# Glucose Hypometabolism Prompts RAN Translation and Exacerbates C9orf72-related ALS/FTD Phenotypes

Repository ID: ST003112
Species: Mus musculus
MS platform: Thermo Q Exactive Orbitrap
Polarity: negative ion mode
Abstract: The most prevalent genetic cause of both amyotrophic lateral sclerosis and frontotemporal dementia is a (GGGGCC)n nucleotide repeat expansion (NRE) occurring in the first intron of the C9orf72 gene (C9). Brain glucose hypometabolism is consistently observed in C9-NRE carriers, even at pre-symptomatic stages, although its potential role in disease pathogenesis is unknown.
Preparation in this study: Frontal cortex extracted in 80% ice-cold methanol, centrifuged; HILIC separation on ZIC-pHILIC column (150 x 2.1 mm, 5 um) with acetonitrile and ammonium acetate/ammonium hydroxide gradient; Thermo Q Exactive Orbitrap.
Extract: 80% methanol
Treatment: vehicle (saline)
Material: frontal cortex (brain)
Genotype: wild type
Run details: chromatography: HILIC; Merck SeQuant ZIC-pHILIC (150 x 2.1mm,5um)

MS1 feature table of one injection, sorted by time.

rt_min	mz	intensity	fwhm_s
9.76	170.082	2.2e4	32
9.76	112.020	2.0e4	11
9.76	414.183	1.9e4	13
9.78	74.025	2.9e5	11
9.78	72.009	1.5e5	12
9.78	212.023	1.2e5	8
9.78	125.047	6.7e4	40
9.78	83.014	6.2e4	30
9.78	378.104	6.2e4	12
9.78	358.135	5.4e4	12
9.78	341.120	4.4e4	10
9.78	162.041	4.2e4	26
9.78	215.092	3.7e4	34
9.78	170.043	3.3e4	12
9.78	227.092	3.0e4	47
9.78	112.015	3.0e4	41
9.78	284.044	2.8e4	18
9.78	463.093	2.2e4	8
9.78	127.997	1.8e4	17
9.80	145.014	1.6e5	57
9.80	436.164	1.1e5	13
9.80	174.012	9.5e4	45
9.80	245.114	9.3e4	10
9.80	119.048	6.1e4	11
9.80	276.018	4.5e4	16
9.80	232.094	4.3e4	12
9.80	228.009	4.0e4	81
9.80	269.088	3.3e4	33
9.80	438.984	3.3e4	15
9.80	86.025	2.8e4	66
9.80	142.014	2.6e4	30
9.80	109.029	2.5e4	26
9.80	237.008	2.4e4	15
9.80	125.043	2.2e4	92
9.80	376.091	1.9e4	7
9.80	171.041	1.9e4	7
9.82	271.102	1.7e5	10
9.82	311.109	1.4e5	10
9.82	226.012	1.2e5	81
9.82	141.980	1.2e5	11
